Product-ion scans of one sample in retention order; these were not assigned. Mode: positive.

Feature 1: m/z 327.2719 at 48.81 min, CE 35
129.060   34, 143.127   30, 155.046   55, 213.117   72, 227.112   57, 249.311   74, 291.141   39, 308.702   95, 309.319   999

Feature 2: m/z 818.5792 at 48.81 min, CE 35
287.303   225, 349.315   231, 381.375   497, 393.253   169, 407.057   165, 421.459   209, 453.080   295, 469.526   287, 485.336   152, 501.543   182, 549.269   199, 563.487   849, 611.209   155, 639.725   508, 640.545   788, 649.715   275, 656.628   182, 671.137   220, 687.555   280, 703.510   352, 712.152   283, 731.620   258, 735.394   182, 743.569   227, 757.048   223, 783.830   409, 800.596   550, 801.551   999

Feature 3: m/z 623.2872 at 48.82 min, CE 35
545.288   129, 563.303   40, 605.263   999

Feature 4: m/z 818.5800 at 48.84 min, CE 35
243.291   37, 335.224   385, 361.267   100, 497.221   39, 547.575   53, 621.549   168, 639.393   999, 783.330   133, 801.113   51

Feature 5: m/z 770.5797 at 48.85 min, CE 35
313.234   77, 334.908   31, 339.173   66, 351.168   37, 391.172   35, 465.358   66, 471.479   61, 475.370   39, 491.473   863, 492.291   999, 493.364   223, 519.278   332, 520.371   940, 521.572   114, 547.454   54, 559.429   44, 573.649   403, 591.225   623, 622.628   44, 632.986   55, 657.701   51, 658.887   54, 696.489   59, 735.296   73, 751.158   101, 752.424   210, 753.469   194

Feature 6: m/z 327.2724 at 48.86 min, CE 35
129.033   45, 143.079   46, 155.102   32, 213.057   61, 227.205   55, 249.201   64, 291.243   32, 309.201   999

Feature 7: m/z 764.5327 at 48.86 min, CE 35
335.094   66, 337.358   33, 375.443   39, 439.336   33, 463.318   36, 493.536   49, 567.301   107, 585.544   999, 597.478   35, 729.318   78, 745.208   46, 746.246   86, 747.119   87

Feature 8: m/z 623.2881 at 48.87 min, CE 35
545.336   151, 563.293   49, 605.263   999

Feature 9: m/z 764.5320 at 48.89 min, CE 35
335.310   53, 567.424   152, 585.407   999

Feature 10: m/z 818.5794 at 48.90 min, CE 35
249.313   379, 269.151   422, 334.352   199, 335.279   361, 336.200   298, 359.246   193, 379.419   183, 413.968   261, 433.461   196, 453.476   386, 473.341   206, 507.410   233, 509.398   197, 540.387   355, 543.338   384, 547.153   501, 603.444   183, 638.413   292, 639.219   999, 648.786   229, 663.467   215, 692.030   321, 699.180   319, 719.918   190, 746.933   207, 751.196   567, 764.544   413, 801.241   930

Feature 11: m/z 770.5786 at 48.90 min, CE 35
243.957   31, 337.298   37, 339.282   49, 402.963   41, 491.256   739, 492.348   999, 493.483   115, 519.255   314, 519.884   102, 520.487   407, 545.602   39, 546.305   39, 573.482   207, 579.607   31, 591.546   354, 625.181   54, 657.491   66, 658.627   35, 735.184   48, 752.293   91

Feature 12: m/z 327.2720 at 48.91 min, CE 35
129.108   33, 155.154   35, 213.156   74, 227.248   55, 249.141   86, 291.229   31, 309.180   999

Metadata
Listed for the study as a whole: Physcomitrium patens, blank sample
Acquired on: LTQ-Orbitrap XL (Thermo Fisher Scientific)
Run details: treatment: 18O treatment; organism: Physcomitrium patens; tissue: gametophore; strain: Gransden
Data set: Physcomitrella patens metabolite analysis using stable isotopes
